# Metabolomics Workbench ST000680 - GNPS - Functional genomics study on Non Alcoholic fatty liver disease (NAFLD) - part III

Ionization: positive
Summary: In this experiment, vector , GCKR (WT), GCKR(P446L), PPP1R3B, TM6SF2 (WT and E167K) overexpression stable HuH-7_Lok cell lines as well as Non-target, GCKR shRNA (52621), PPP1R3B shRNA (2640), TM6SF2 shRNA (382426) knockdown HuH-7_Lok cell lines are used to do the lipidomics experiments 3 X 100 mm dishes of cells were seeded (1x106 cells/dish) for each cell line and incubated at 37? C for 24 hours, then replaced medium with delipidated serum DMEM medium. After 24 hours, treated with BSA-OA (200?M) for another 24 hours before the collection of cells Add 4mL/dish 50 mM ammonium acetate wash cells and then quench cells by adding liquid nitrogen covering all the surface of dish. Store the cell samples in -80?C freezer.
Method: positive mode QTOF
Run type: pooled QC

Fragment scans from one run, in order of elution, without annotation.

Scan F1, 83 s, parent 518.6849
146.981 | 0.221 / 313.274 | 0.350 / 459.248 | 1.000

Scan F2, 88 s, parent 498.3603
125.000 | 0.046 / 184.073 | 1.000 / 185.076 | 0.479 / 186.077 | 0.365 / 480.335 | 0.210 / 481.376 | 0.053

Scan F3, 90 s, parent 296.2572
149.023 | 1.000 / 205.086 | 0.216 / 279.158 | 0.225 / 296.259 | 0.054

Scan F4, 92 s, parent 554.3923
184.073 | 0.141 / 478.328 | 0.070 / 496.339 | 1.000 / 554.393 | 0.151

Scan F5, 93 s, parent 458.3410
71.088 | 0.029 / 121.068 | 0.078 / 133.085 | 0.070 / 177.111 | 0.038 / 247.210 | 0.027 / 263.233 | 0.031 / 281.240 | 0.033 / 315.181 | 0.302 / 377.263 | 0.025 / 377.357 | 0.034 / 381.314 | 0.025 / 400.341 | 0.078 / 405.316 | 0.044 / 405.333 | 0.065 / 423.337 | 0.164 / 441.316 | 0.446 / 441.354 | 0.069 / 458.347 | 1.000

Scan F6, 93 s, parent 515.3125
86.098 | 0.008 / 104.107 | 0.096 / 162.946 | 0.022 / 184.072 | 0.010 / 192.956 | 0.006 / 240.100 | 0.021 / 313.274 | 0.034 / 346.008 | 0.009 / 350.168 | 0.008 / 419.188 | 0.030 / 419.255 | 0.006 / 431.189 | 0.036 / 475.217 | 0.012 / 476.763 | 0.017 / 478.265 | 0.024 / 478.326 | 0.132 / 485.774 | 0.061 / 515.313 | 1.000

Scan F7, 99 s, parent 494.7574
88.113 | 0.380 / 104.110 | 0.179 / 184.076 | 1.000 / 313.276 | 0.242 / 430.385 | 0.162 / 431.198 | 0.243 / 432.193 | 0.162 / 441.368 | 0.185 / 458.370 | 0.627 / 459.355 | 0.251 / 459.388 | 0.199 / 476.381 | 0.746 / 477.213 | 0.298 / 477.377 | 0.320 / 477.401 | 0.309 / 478.310 | 0.277 / 478.330 | 0.683 / 479.332 | 0.128

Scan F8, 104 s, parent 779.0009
459.254 | 0.168 / 485.263 | 0.081 / 518.319 | 1.000 / 544.333 | 0.496 / 544.370 | 0.064 / 779.002 | 0.265

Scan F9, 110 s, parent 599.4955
59.062 | 0.080 / 179.104 | 0.007 / 301.141 | 0.019 / 303.232 | 0.005 / 319.194 | 0.007 / 321.133 | 0.005 / 321.197 | 0.009 / 321.233 | 0.017 / 321.277 | 0.007 / 480.332 | 0.006 / 526.282 | 0.012 / 539.339 | 0.007 / 541.376 | 0.008 / 544.332 | 0.014 / 567.452 | 0.016 / 599.497 | 1.000

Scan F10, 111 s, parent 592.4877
102.128 | 0.056 / 261.223 | 0.050 / 277.220 | 0.162 / 279.232 | 0.517 / 449.357 | 0.066 / 461.368 | 0.049 / 473.275 | 0.049 / 522.357 | 0.079 / 532.332 | 0.373 / 533.257 | 0.057 / 538.439 | 0.064 / 539.441 | 0.074 / 557.456 | 1.000 / 574.458 | 0.053 / 575.380 | 0.045 / 575.466 | 0.226 / 592.483 | 0.353

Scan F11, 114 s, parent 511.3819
104.107 | 0.178 / 105.110 | 0.059 / 124.999 | 0.058 / 184.073 | 1.000 / 185.076 | 0.281 / 328.294 | 0.052 / 493.348 | 0.514 / 509.731 | 0.043

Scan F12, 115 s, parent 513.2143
184.073 | 0.093 / 185.077 | 0.055 / 186.077 | 0.067 / 457.150 | 1.000 / 478.396 | 0.056 / 495.358 | 0.063 / 496.413 | 0.063 / 513.214 | 0.488

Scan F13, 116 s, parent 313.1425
65.041 | 0.048 / 91.055 | 0.709 / 141.089 | 0.050 / 149.023 | 1.000 / 205.087 | 0.348 / 220.129 | 0.136 / 235.151 | 0.107 / 281.213 | 0.047 / 296.195 | 0.132 / 296.256 | 0.060 / 296.268 | 0.060 / 313.141 | 0.484

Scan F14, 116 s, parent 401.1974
88.113 | 0.023 / 95.085 | 0.010 / 281.178 | 0.017 / 319.200 | 0.186 / 341.093 | 0.019 / 341.110 | 0.013 / 341.173 | 0.025 / 341.201 | 0.048 / 360.228 | 0.026 / 366.305 | 0.013 / 401.196 | 1.000

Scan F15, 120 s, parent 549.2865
59.063 | 0.048 / 104.106 | 0.048 / 119.086 | 0.132 / 120.091 | 0.044 / 184.073 | 0.172 / 185.078 | 0.049 / 263.126 | 0.045 / 489.238 | 0.061 / 490.240 | 0.154 / 531.278 | 0.044 / 531.362 | 0.075 / 532.271 | 1.000

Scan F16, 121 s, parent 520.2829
184.071 | 0.054 / 283.104 | 0.040 / 313.116 | 0.197 / 447.195 | 0.345 / 503.259 | 1.000 / 520.277 | 0.227

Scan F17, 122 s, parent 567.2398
59.063 | 0.109 / 251.207 | 0.006 / 319.181 | 0.006 / 319.198 | 0.009 / 508.369 | 0.016 / 509.383 | 0.135 / 510.347 | 0.010 / 510.390 | 0.007 / 525.234 | 0.013 / 526.233 | 0.025 / 531.428 | 0.007 / 532.434 | 0.009 / 532.458 | 0.016 / 549.446 | 0.037 / 549.477 | 0.009 / 550.468 | 0.009 / 567.239 | 1.000

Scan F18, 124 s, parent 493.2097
215.142 | 0.046 / 223.052 | 0.090 / 271.205 | 0.063 / 279.113 | 0.105 / 321.026 | 0.092 / 335.177 | 0.214 / 377.092 | 0.262 / 433.154 | 1.000

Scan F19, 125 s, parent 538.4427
184.077 | 0.048 / 277.213 | 0.060 / 385.330 | 0.060 / 405.364 | 0.097 / 419.399 | 0.060 / 421.324 | 0.045 / 467.383 | 0.219 / 478.264 | 0.087 / 485.399 | 0.231 / 503.413 | 1.000 / 521.107 | 0.044 / 521.420 | 0.938

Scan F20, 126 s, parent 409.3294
57.070 | 0.025 / 127.150 | 0.008 / 151.071 | 0.009 / 163.071 | 0.038 / 165.094 | 0.019 / 166.999 | 0.043 / 205.112 | 0.042 / 219.135 | 0.043 / 265.185 | 0.084 / 308.197 | 0.052 / 373.347 | 0.014 / 391.347 | 0.087 / 392.243 | 0.102 / 392.355 | 0.073 / 409.328 | 1.000

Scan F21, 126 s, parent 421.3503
59.059 | 0.241 / 89.063 | 0.100 / 97.103 | 0.070 / 143.113 | 0.127 / 239.149 | 1.000 / 250.082 | 0.224 / 256.967 | 0.057 / 320.192 | 0.443 / 361.148 | 0.202 / 403.318 | 0.639 / 403.343 | 0.142 / 404.331 | 0.213

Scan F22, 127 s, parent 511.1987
104.110 | 0.040 / 184.073 | 0.214 / 185.079 | 0.053 / 455.133 | 0.702 / 493.349 | 0.121 / 511.199 | 1.000

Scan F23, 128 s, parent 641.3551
111.092 | 0.464 / 531.288 | 0.021 / 581.359 | 0.067 / 641.360 | 1.000

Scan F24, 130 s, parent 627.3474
97.076 | 0.309 / 139.121 | 0.039 / 277.226 | 0.016 / 531.272 | 0.022 / 532.290 | 0.043 / 574.457 | 0.034 / 610.284 | 0.046 / 627.343 | 1.000

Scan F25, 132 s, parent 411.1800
133.064 | 0.558 / 310.179 | 0.245 / 323.250 | 0.068 / 351.205 | 0.071 / 351.228 | 0.225 / 351.243 | 0.047 / 369.120 | 0.049 / 375.328 | 0.220 / 411.181 | 1.000

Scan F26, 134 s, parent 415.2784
119.084 | 0.055 / 295.194 | 1.000 / 355.216 | 0.304 / 415.280 | 0.433

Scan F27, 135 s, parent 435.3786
59.062 | 0.114 / 117.011 | 0.011 / 147.019 | 0.009 / 165.028 | 0.007 / 183.039 | 0.019 / 229.004 | 0.049 / 295.194 | 0.013 / 323.033 | 0.008 / 353.160 | 0.007 / 353.289 | 0.018 / 361.269 | 0.009 / 377.189 | 0.072 / 378.098 | 0.007 / 379.095 | 0.009 / 389.334 | 0.009 / 399.315 | 0.043 / 417.341 | 0.043 / 435.373 | 1.000

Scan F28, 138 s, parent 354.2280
103.074 | 0.043 / 295.194 | 1.000 / 296.196 | 0.070 / 313.206 | 0.063 / 319.280 | 0.049 / 336.221 | 0.077 / 354.233 | 0.526

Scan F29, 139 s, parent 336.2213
295.196 | 1.000 / 336.226 | 0.167

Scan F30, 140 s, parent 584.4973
89.060 | 0.099 / 133.085 | 0.194 / 177.112 | 0.127 / 327.201 | 0.045 / 371.228 | 1.000 / 525.373 | 0.117 / 526.375 | 0.734 / 567.448 | 0.151

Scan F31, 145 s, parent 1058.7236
524.370 | 0.084 / 546.352 | 0.052 / 1047.731 | 0.265 / 1048.730 | 0.019 / 1058.717 | 1.000

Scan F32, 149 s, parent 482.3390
310.309 | 0.072 / 341.305 | 1.000 / 421.272 | 0.092 / 464.313 | 0.373

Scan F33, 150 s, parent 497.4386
89.061 | 0.170 / 133.085 | 0.251 / 134.089 | 0.075 / 177.112 | 0.122 / 178.116 | 0.059 / 184.074 | 0.043 / 283.175 | 1.000 / 284.178 | 0.886 / 480.398 | 0.604

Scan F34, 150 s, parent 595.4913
279.225 | 0.045 / 316.197 | 0.072 / 317.111 | 0.062 / 391.356 | 0.146 / 405.372 | 0.104 / 421.369 | 0.052 / 435.347 | 0.173 / 542.463 | 0.046 / 559.472 | 0.417 / 560.470 | 0.240 / 577.484 | 1.000 / 578.485 | 0.192 / 595.484 | 0.945

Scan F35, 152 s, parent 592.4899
279.234 | 0.162 / 311.227 | 0.080 / 340.263 | 0.068 / 389.336 | 0.147 / 403.356 | 0.127 / 461.366 | 0.093 / 475.373 | 0.103 / 539.440 | 0.136 / 539.457 | 0.088 / 556.429 | 0.041 / 557.458 | 1.000 / 575.466 | 0.896

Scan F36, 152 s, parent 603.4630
321.210 | 0.847 / 603.465 | 1.000

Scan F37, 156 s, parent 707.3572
71.062 | 0.113 / 637.321 | 0.039 / 654.331 | 0.055 / 659.281 | 0.100 / 707.355 | 1.000

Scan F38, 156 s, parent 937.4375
301.140 | 0.361 / 659.287 | 0.987 / 937.436 | 1.000

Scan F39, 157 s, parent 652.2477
184.073 | 0.095 / 635.281 | 1.000 / 637.291 | 0.050 / 637.322 | 0.067

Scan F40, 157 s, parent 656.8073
526.183 | 0.043 / 527.187 | 0.075 / 581.240 | 0.132 / 582.244 | 0.090 / 583.247 | 0.359 / 637.302 | 0.473 / 638.309 | 0.045 / 639.309 | 1.000 / 640.309 | 0.064 / 654.331 | 0.066 / 656.803 | 0.172

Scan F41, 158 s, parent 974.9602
581.236 | 0.154 / 637.302 | 1.000 / 638.310 | 0.115 / 639.309 | 0.060 / 654.328 | 0.194 / 659.286 | 0.709 / 660.291 | 0.043 / 974.952 | 0.658

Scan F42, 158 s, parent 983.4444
581.233 | 0.134 / 582.254 | 0.047 / 637.306 | 0.717 / 638.309 | 0.496 / 654.331 | 0.244 / 654.358 | 0.040 / 655.331 | 0.175 / 659.293 | 0.080 / 675.259 | 0.677 / 676.253 | 0.203 / 676.281 | 0.138 / 676.302 | 0.030 / 923.682 | 0.035 / 983.450 | 1.000

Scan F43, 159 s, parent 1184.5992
397.199 | 0.046 / 531.273 | 1.000 / 548.297 | 0.139 / 637.301 | 0.054 / 1184.597 | 0.511

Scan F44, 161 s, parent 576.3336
119.086 | 0.218 / 133.066 | 0.060 / 263.131 | 0.110 / 307.117 | 0.063 / 397.205 | 0.115 / 411.178 | 0.069 / 462.357 | 0.058 / 531.274 | 1.000 / 558.461 | 0.204 / 576.331 | 0.868

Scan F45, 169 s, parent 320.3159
57.072 | 0.043 / 71.090 | 0.111 / 89.061 | 0.259 / 107.072 | 0.997 / 259.946 | 0.057 / 303.180 | 0.092 / 303.210 | 0.061 / 303.289 | 1.000 / 320.318 | 0.482

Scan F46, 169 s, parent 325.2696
127.085 | 0.009 / 149.024 | 0.035 / 150.033 | 0.019 / 205.077 | 0.017 / 206.079 | 0.011 / 221.000 | 0.006 / 280.149 | 0.032 / 283.273 | 0.026 / 290.183 | 0.026 / 307.282 | 0.014 / 307.306 | 0.027 / 308.203 | 0.027 / 325.272 | 1.000

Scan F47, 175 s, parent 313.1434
59.064 | 0.041 / 91.053 | 0.691 / 149.023 | 1.000 / 205.083 | 0.384 / 239.066 | 0.097 / 263.242 | 0.058 / 313.144 | 0.650

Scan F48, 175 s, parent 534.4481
81.074 | 0.063 / 95.093 | 0.045 / 104.104 | 0.071 / 119.081 | 0.203 / 120.087 | 0.216 / 135.079 | 0.027 / 237.160 | 0.036 / 279.232 | 0.039 / 355.062 | 0.131 / 377.088 | 0.068 / 433.153 | 0.097 / 516.178 | 0.053 / 517.249 | 0.211 / 517.411 | 0.475 / 517.439 | 0.106 / 517.468 | 0.053 / 534.447 | 1.000

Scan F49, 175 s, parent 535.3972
279.235 | 0.039 / 309.196 | 0.041 / 357.061 | 0.059 / 499.425 | 0.140 / 517.445 | 0.053 / 518.430 | 0.080 / 526.880 | 0.188 / 535.397 | 1.000

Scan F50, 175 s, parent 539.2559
107.050 | 0.039 / 131.084 | 0.028 / 145.066 | 0.024 / 159.080 | 0.210 / 175.014 | 0.059 / 184.074 | 0.036 / 231.079 | 0.044 / 253.116 | 0.028 / 253.129 | 0.026 / 357.069 | 0.047 / 371.095 | 0.038 / 373.088 | 0.021 / 373.114 | 0.024 / 483.188 | 0.150 / 521.352 | 0.019 / 522.422 | 0.050 / 522.437 | 0.023 / 539.253 | 1.000

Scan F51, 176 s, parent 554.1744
207.032 | 0.080 / 223.062 | 0.248 / 266.998 | 0.160 / 281.050 | 0.192 / 297.082 | 0.059 / 355.071 | 0.623 / 371.101 | 1.000 / 519.141 | 0.060 / 537.149 | 0.111 / 554.175 | 0.340

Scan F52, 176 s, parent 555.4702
207.034 | 0.092 / 208.032 | 0.066 / 223.064 | 0.183 / 224.063 | 0.146 / 266.998 | 0.117 / 267.998 | 0.151 / 281.049 | 0.146 / 282.051 | 0.161 / 298.082 | 0.048 / 355.070 | 0.298 / 356.071 | 0.699 / 371.099 | 0.437 / 372.102 | 1.000 / 520.138 | 0.078 / 538.147 | 0.127

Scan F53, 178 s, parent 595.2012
59.063 | 0.145 / 280.231 | 0.020 / 317.113 | 0.032 / 317.132 | 0.013 / 391.364 | 0.019 / 392.363 | 0.014 / 405.361 | 0.010 / 559.461 | 0.054 / 560.460 | 0.011 / 560.484 | 0.026 / 577.476 | 0.029 / 577.498 | 0.064 / 578.465 | 0.012 / 578.494 | 0.059 / 595.200 | 1.000

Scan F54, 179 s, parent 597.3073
59.062 | 0.112 / 60.085 | 0.008 / 245.225 | 0.014 / 281.243 | 0.049 / 299.262 | 0.023 / 317.271 | 0.028 / 319.142 | 0.012 / 446.306 | 0.009 / 455.128 | 0.092 / 455.160 | 0.024 / 525.485 | 0.010 / 561.467 | 0.026 / 561.487 | 0.041 / 562.485 | 0.021 / 562.504 | 0.043 / 579.488 | 0.148 / 595.565 | 0.032 / 597.308 | 1.000

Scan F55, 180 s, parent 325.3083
69.074 | 0.046 / 88.116 | 0.044 / 91.053 | 0.025 / 95.084 | 0.039 / 149.028 | 0.081 / 150.030 | 0.092 / 181.132 | 0.027 / 198.925 | 0.038 / 204.931 | 0.029 / 220.960 | 0.030 / 223.163 | 0.040 / 243.237 | 0.031 / 279.158 | 0.056 / 280.097 | 0.045 / 293.234 | 0.046 / 293.288 | 0.095 / 307.299 | 0.058 / 325.310 | 1.000

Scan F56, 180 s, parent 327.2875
59.061 | 0.125 / 98.983 | 0.756 / 152.062 | 0.426 / 153.069 | 0.353 / 174.992 | 0.831 / 215.026 | 0.419 / 228.089 | 0.236 / 233.033 | 0.183 / 251.002 | 0.305 / 251.045 | 0.462 / 277.247 | 0.150 / 286.175 | 0.152 / 295.244 | 0.155 / 295.257 | 0.609 / 309.120 | 0.127 / 310.178 | 0.318 / 310.282 | 0.127 / 327.286 | 1.000

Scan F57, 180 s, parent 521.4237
59.064 | 0.026 / 223.170 | 0.036 / 281.046 | 0.031 / 283.049 | 0.097 / 341.246 | 0.022 / 343.251 | 0.022 / 349.315 | 0.067 / 391.359 | 0.035 / 467.382 | 0.026 / 468.388 | 0.083 / 475.371 | 0.026 / 485.396 | 0.068 / 486.404 | 0.072 / 503.406 | 0.238 / 504.412 | 0.145 / 504.429 | 0.050 / 505.113 | 0.141 / 521.421 | 1.000

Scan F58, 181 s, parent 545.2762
183.043 | 0.100 / 229.002 | 0.296 / 379.107 | 0.085 / 435.169 | 1.000 / 545.280 | 0.522

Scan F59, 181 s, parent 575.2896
149.021 | 0.367 / 150.025 | 0.055 / 205.088 | 0.193 / 206.088 | 0.094 / 279.159 | 0.538 / 279.232 | 0.109 / 280.162 | 0.640 / 335.172 | 0.087 / 433.154 | 1.000 / 433.329 | 0.062 / 463.986 | 0.051 / 515.330 | 0.054 / 539.434 | 0.161 / 540.064 | 0.069 / 540.447 | 0.055 / 557.451 | 0.455 / 557.482 | 0.103 / 575.285 | 0.361

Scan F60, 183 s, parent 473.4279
59.062 | 0.541 / 59.070 | 0.124 / 88.074 | 0.092 / 88.113 | 1.000 / 288.183 | 0.133 / 438.380 | 0.082
